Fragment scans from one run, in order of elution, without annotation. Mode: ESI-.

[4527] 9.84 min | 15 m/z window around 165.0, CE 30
strong (>30%): 68.994
medium (5-30%): 102.987 130.982
weak (<5%): 103.988 104.985 131.983 132.980

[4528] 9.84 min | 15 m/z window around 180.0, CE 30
strong (>30%): 118.965 146.960
medium (5-30%): 133.028 168.962 174.955 177.018
weak (<5%): 87.007 90.970 97.064 105.033 108.995 112.984 147.964 150.952 154.946

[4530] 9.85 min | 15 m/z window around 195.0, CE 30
strong (>30%): 61.987 152.967 154.946 168.962
medium (5-30%): 57.033 87.007 108.995 115.919 123.011 125.023 129.054 139.112 155.106 166.982 169.962 182.977 186.973 191.107

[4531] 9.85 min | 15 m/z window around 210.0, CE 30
strong (>30%): 168.962 182.978
medium (5-30%): 57.033 144.008 183.978 184.973 186.972 196.993 197.991 200.988 204.030 207.012
weak (<5%): 59.012 87.007 120.953 138.951 169.962 170.959

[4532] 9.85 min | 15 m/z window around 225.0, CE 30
strong (>30%): 196.993
medium (5-30%): 102.987 130.982 132.980 152.967 158.977 166.983 194.981 197.994 198.990
weak (<5%): 92.927 131.983 146.960 160.975 164.967 167.983 177.902 180.965

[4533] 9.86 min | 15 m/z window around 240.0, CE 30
strong (>30%): 146.960 174.955
medium (5-30%): 57.033 59.012 87.007 97.064 102.955 104.952 112.984 118.965 132.980 150.991 181.001 208.996 210.993
weak (<5%): 162.991 209.998 236.990

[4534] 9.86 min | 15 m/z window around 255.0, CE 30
strong (>30%): 255.232
medium (5-30%): 87.007 112.984 255.197
weak (<5%): 57.033 59.012 97.064 130.982

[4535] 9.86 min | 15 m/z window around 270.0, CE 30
strong (>30%): 87.007 96.959 102.987 130.982 134.036 158.977 265.148 269.045
medium (5-30%): 57.033 59.012 104.984 117.033 121.028 127.111 132.979 151.002 269.213 269.246

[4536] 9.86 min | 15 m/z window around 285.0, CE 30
strong (>30%): 283.264
medium (5-30%): 68.994 102.987 130.982 132.980 146.960 174.955 224.984 252.979 281.248 284.267 285.040
weak (<5%): 80.979 104.983 118.964 158.978 194.981 280.974

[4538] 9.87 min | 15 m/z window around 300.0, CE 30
strong (>30%): 102.955 146.960 174.955 297.152 297.243
medium (5-30%): 87.007 96.959 108.020 112.984 118.965 130.982 132.980 136.931 158.977 164.926 183.011 208.996 236.991

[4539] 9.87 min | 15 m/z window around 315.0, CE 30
strong (>30%): 112.984 146.960 174.955 183.011 311.168
medium (5-30%): 57.033 87.007 96.959 99.044 184.018 312.172 313.168
weak (<5%): 59.012 61.987 79.956 95.049 97.064 118.965

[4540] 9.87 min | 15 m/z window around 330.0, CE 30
strong (>30%): 68.994 166.993 183.011 325.184
medium (5-30%): 57.033 87.007 97.064 113.059 184.017 326.188
weak (<5%): 59.012 96.958 132.978 185.007 208.995 255.233 327.184 327.309

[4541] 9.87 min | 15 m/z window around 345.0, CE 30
strong (>30%): 130.982 183.011 339.199
medium (5-30%): 57.033 59.012 87.007 95.049 97.064 102.987 117.003 132.981 158.977 180.965 184.952 283.264 339.288 340.203 343.303

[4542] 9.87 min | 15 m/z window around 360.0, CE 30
strong (>30%): 87.007 130.982 132.980 146.960 158.977 160.975 194.981
medium (5-30%): 57.033 102.955 102.987 112.984 113.059 118.965 136.931 174.956 180.965 222.976 226.965

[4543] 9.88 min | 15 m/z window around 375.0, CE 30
strong (>30%): 146.960 174.955
medium (5-30%): 57.033 59.012 73.028 87.007 97.064 102.955 112.984 164.926 181.002 194.981 208.996 236.992 242.944 311.169
weak (<5%): 104.953 136.931

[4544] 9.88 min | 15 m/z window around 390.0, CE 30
strong (>30%): 57.033 59.012 87.007 97.064 112.984 208.997 325.185
medium (5-30%): 61.987 73.028 95.049 113.060 115.920 130.982 143.070 181.000 183.011 341.254 369.248

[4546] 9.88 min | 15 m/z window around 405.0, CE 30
strong (>30%): 57.033 59.012 61.987 87.007 91.762 97.064 130.982 132.980 146.960 158.978 339.198
medium (5-30%): 102.987 111.044 113.059 160.976 174.955 183.010 274.956

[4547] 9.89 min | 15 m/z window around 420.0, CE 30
strong (>30%): 57.033 87.007 130.982 146.960 174.955 194.981
medium (5-30%): 59.012 73.028 97.064 112.984 118.965 132.981 148.956 158.978 160.976 222.976 276.920 387.276

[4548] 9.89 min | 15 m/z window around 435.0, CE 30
strong (>30%): 146.960 174.955
medium (5-30%): 57.033 59.012 87.007 97.065 102.955 112.984 118.965 130.982 132.981 136.931 158.978 160.976 164.926 208.997 304.914 403.268

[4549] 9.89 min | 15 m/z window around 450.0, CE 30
strong (>30%): 57.033 87.007 112.984 146.960 174.955
medium (5-30%): 59.012 61.987 83.049 97.065 102.955 194.981 208.997 234.944 242.943 287.426 310.925 310.960 338.954

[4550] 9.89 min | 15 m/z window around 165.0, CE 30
strong (>30%): 68.994
medium (5-30%): 102.987 130.982
weak (<5%): 86.992 103.988 104.985 131.983 132.980

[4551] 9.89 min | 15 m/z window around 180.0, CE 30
strong (>30%): 118.965 146.960
medium (5-30%): 112.984 168.962 177.018
weak (<5%): 61.987 90.970 105.033 108.995 133.028 147.964 150.953 154.946 174.955

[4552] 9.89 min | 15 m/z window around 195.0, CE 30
strong (>30%): 152.967 168.962 182.977
medium (5-30%): 57.033 59.012 61.987 87.007 108.995 115.919 123.011 125.023 129.054 154.946 155.106 166.982 177.902 186.973 191.107

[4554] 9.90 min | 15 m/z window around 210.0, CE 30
strong (>30%): 168.962 182.978
medium (5-30%): 57.033 144.008 169.961 170.958 183.978 184.974 196.993 197.991 200.989 207.011
weak (<5%): 59.012 120.953 148.949 186.973 204.029 207.138

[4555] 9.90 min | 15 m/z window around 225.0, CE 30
strong (>30%): 196.993
medium (5-30%): 102.987 130.982 132.980 152.967 158.977 166.983 194.981 197.994 198.990
weak (<5%): 131.984 134.956 146.960 160.975 164.966 167.982 177.902 180.965

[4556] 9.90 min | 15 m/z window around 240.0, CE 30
strong (>30%): 146.960 174.955
medium (5-30%): 57.033 59.012 87.007 97.064 102.955 118.965 132.980 150.991 181.001 208.996 209.998 239.067
weak (<5%): 104.953 112.984 182.002 210.995

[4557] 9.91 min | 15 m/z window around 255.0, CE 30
strong (>30%): 255.232
medium (5-30%): 112.984 255.197
weak (<5%): 57.033 59.012 61.987 87.007 102.987 117.003 130.982

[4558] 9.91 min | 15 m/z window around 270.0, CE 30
strong (>30%): 87.007 96.959 102.987 130.982 134.036 158.977 265.147 269.045
medium (5-30%): 57.033 59.013 97.064 121.028 127.111 132.979 146.960 151.002 269.213 269.246

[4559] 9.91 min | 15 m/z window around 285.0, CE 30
strong (>30%): 283.264
medium (5-30%): 68.994 80.979 130.982 146.960 158.977 174.955 224.983 252.978 281.248 284.267 285.040
weak (<5%): 102.987 104.983 132.979 166.992 194.980 280.973

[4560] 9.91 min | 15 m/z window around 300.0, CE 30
strong (>30%): 102.955 146.960 174.955 183.011 297.152
medium (5-30%): 87.007 96.959 108.020 112.984 118.965 130.982 132.980 136.931 158.977 160.975 164.926 208.997 297.244

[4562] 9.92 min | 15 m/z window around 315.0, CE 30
strong (>30%): 112.984 146.960 174.955 183.011 311.168
medium (5-30%): 57.033 87.007 96.959 97.064 99.044 118.965 184.016 312.171 313.167
weak (<5%): 59.012 61.987 104.952 311.294

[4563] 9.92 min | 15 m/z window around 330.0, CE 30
strong (>30%): 68.994 166.993 183.011 325.184
medium (5-30%): 57.033 59.012 87.007 97.064 132.978 184.017 197.027 208.997 326.187 327.181
weak (<5%): 73.028 95.048 185.007 255.232

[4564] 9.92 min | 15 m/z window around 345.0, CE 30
strong (>30%): 183.011 339.199
medium (5-30%): 57.033 59.012 87.007 95.049 97.065 102.987 113.060 117.003 130.982 132.981 146.960 184.015 283.264 339.290 340.203 341.199

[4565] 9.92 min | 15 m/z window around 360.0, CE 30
strong (>30%): 57.033 130.982 132.980 146.960 158.977 160.976 194.981
medium (5-30%): 59.012 73.028 87.007 97.064 159.978 174.954 180.966 208.997 222.977 226.965 297.153

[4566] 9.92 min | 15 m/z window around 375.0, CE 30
strong (>30%): 146.960 174.955
medium (5-30%): 57.033 59.012 87.007 97.064 102.955 112.984 113.059 118.965 164.926 194.981 208.997 236.992 242.943 311.169 341.218
weak (<5%): 181.001

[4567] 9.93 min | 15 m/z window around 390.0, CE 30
strong (>30%): 57.033 59.012 87.007 112.984 208.997 325.184
medium (5-30%): 61.987 73.028 83.049 97.065 113.060 130.982 143.070 146.960 174.955 236.906 255.232 326.188

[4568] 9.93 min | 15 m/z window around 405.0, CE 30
strong (>30%): 57.033 59.012 61.987 87.007 97.064 102.987 130.982 132.980 146.960 158.978 174.955 339.199
medium (5-30%): 95.049 99.044 138.927 160.975 248.615 274.960

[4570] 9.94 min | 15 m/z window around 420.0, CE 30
strong (>30%): 87.007 97.064 130.982 132.980 146.960 158.978 174.955 194.981 222.976
medium (5-30%): 57.033 59.012 83.049 95.049 112.985 118.965 148.957 160.976 276.918

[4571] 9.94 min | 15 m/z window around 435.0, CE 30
strong (>30%): 146.960 174.955
medium (5-30%): 57.033 59.012 87.007 97.065 102.955 112.984 113.059 118.965 130.982 132.980 136.932 160.975 164.926 208.997 236.992 304.913

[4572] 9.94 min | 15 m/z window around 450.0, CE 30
strong (>30%): 57.033 112.984 146.960 174.955
medium (5-30%): 59.012 61.987 71.012 73.028 83.049 87.007 97.065 99.043 102.956 194.981 208.997 234.944 242.944 338.957

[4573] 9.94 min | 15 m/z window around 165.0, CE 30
strong (>30%): 68.994
medium (5-30%): 102.987 130.982
weak (<5%): 86.992 103.988 104.985 131.983 132.980

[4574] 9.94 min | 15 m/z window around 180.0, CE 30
strong (>30%): 118.965 146.960
medium (5-30%): 112.984 168.962 174.955 177.018
weak (<5%): 61.987 105.033 108.995 133.028 147.963 150.952

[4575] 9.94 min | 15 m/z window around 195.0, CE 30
strong (>30%): 61.987 152.967 168.962
medium (5-30%): 57.033 87.007 108.995 113.060 115.919 123.011 125.023 125.096 129.054 154.946 155.106 166.982 177.902 182.978 191.107

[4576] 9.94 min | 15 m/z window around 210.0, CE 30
strong (>30%): 168.962 182.978
medium (5-30%): 144.008 169.961 170.958 183.978 184.974 196.993 197.991 200.988 204.029 207.011
weak (<5%): 57.033 59.012 138.951 148.948 152.967 207.138

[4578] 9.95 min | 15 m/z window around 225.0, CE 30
strong (>30%): 196.993
medium (5-30%): 102.987 130.982 132.980 152.967 158.977 166.983 197.994 198.990
weak (<5%): 118.964 131.983 134.956 146.960 160.974 164.967 177.903 180.965 194.981

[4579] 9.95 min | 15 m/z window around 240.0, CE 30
strong (>30%): 146.960 174.955
medium (5-30%): 57.033 59.013 87.007 102.955 104.952 112.984 118.965 132.980 150.991 181.001 208.997 209.999
weak (<5%): 136.931 210.994 236.990 239.067

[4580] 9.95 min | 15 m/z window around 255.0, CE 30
strong (>30%): 255.232
medium (5-30%): 87.007 112.984 255.197
weak (<5%): 57.033 59.012 61.987 102.987 130.982

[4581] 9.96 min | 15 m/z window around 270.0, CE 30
strong (>30%): 87.007 96.959 102.987 130.982 132.980 134.036 158.977 265.147 269.045
medium (5-30%): 57.033 59.012 117.033 121.028 127.111 131.983 151.003 269.214 269.246

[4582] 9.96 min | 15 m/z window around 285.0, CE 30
strong (>30%): 283.264
medium (5-30%): 68.994 80.979 118.965 130.982 132.980 146.960 158.977 174.955 224.985 252.979 280.974 281.249 284.267 285.041
weak (<5%): 102.987 166.992 194.981

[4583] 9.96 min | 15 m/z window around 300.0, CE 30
strong (>30%): 146.960 174.955 297.153
medium (5-30%): 87.007 96.959 102.955 108.020 118.965 130.982 132.980 136.931 158.977 160.975 164.926 183.011 208.997 236.990 297.243

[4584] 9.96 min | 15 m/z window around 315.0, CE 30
strong (>30%): 112.984 146.960 174.955 183.011 311.168
medium (5-30%): 57.033 59.012 87.007 96.959 99.044 118.965 184.015 312.172 313.165
weak (<5%): 95.049 97.064 194.981 311.296

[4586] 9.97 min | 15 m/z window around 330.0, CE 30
strong (>30%): 68.994 166.993 183.011 325.184
medium (5-30%): 57.033 59.012 87.007 132.979 184.015 326.187 327.181
weak (<5%): 61.987 95.049 97.064 99.044 113.059 255.233 327.311

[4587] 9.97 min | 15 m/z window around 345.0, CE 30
strong (>30%): 183.011 339.200
medium (5-30%): 57.033 59.012 87.007 97.064 102.987 117.003 120.953 120.961 130.982 132.980 146.960 180.965 184.016 283.265 339.290 340.203

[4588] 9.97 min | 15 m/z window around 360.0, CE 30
strong (>30%): 130.982 132.980 146.960 158.977 160.975 174.955 194.981
medium (5-30%): 57.033 59.012 87.007 97.064 118.965 159.978 164.926 180.965 222.976 226.965 297.153

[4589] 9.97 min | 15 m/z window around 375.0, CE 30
strong (>30%): 146.960 174.955
medium (5-30%): 57.033 87.007 97.064 102.955 112.984 118.965 136.931 164.926 194.981 208.997 236.992 242.943 311.168
weak (<5%): 59.012 181.001 304.915

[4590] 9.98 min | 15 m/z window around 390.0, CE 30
strong (>30%): 57.033 59.012 61.987 73.028 83.049 87.007 97.064 112.984 146.960 208.998 325.182
medium (5-30%): 99.044 130.982 143.070 174.956 183.012 341.253 369.252

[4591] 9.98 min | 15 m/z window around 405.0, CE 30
strong (>30%): 57.033 59.012 87.007 97.064 99.044 102.987 130.982 132.979 146.960 158.977 174.955 274.957 339.199
medium (5-30%): 73.028 91.755 95.049 113.060 160.976

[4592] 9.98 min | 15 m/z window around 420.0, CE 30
strong (>30%): 57.033 87.007 130.982 146.960 174.955 194.981
medium (5-30%): 59.012 97.064 112.984 113.059 132.980 136.932 148.956 158.977 164.927 222.976 276.919 288.934

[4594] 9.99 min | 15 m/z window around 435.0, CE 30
strong (>30%): 146.960 174.955
medium (5-30%): 57.033 83.049 87.007 96.959 97.065 102.956 112.984 130.982 132.980 158.978 160.976 164.927 208.996 236.993 304.914 403.273

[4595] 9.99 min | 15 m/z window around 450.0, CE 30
strong (>30%): 112.984 146.960 174.955
medium (5-30%): 57.033 59.012 61.987 87.007 97.065 99.044 102.955 113.060 130.983 194.981 208.997 234.945 262.968 310.928 338.955

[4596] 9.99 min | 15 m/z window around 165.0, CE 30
strong (>30%): 68.994
medium (5-30%): 102.987 130.982 132.980
weak (<5%): 103.988 104.985 131.983

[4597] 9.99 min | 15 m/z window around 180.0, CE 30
strong (>30%): 118.965 146.960
medium (5-30%): 112.984 168.962 174.955 177.018
weak (<5%): 61.987 87.007 108.995 133.028 147.963 150.953 154.946

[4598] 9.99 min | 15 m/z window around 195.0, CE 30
strong (>30%): 61.987 152.967 168.962
medium (5-30%): 57.033 87.007 108.995 115.919 123.011 125.096 129.055 154.946 155.107 166.983 169.962 177.902 182.977 186.973 191.107

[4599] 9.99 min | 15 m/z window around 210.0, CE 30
strong (>30%): 168.962 182.978
medium (5-30%): 57.033 120.953 144.008 148.948 169.961 183.977 184.974 196.993 197.991 200.989 204.029 207.012
weak (<5%): 138.951 152.967 170.958 186.973

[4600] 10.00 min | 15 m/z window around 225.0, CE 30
strong (>30%): 196.993
medium (5-30%): 102.987 130.982 132.980 152.967 158.977 166.983 197.994 198.989
weak (<5%): 118.965 131.983 146.960 160.975 164.967 167.983 177.902 180.965 194.980

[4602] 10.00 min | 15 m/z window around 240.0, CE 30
strong (>30%): 146.960 174.955
medium (5-30%): 57.033 87.007 97.064 102.955 118.965 132.980 150.991 181.001 208.997
weak (<5%): 59.012 104.952 147.964 182.002 209.997 210.993 239.067

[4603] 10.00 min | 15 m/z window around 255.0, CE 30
strong (>30%): 255.233
medium (5-30%): 112.984 130.982 255.197
weak (<5%): 57.033 59.012 87.008 102.987 117.003

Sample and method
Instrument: Thermo Q Exactive Orbitrap
Sample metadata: run type: standard; method: negative ion mode, C18 reversed phase; material: small molecule standard mixes; pulldowngroup: standards; chromatography: Reversed phase; Thermo Hypersil GOLD aQ C18 (100 x 2.1mm,1.9um)
Dataset: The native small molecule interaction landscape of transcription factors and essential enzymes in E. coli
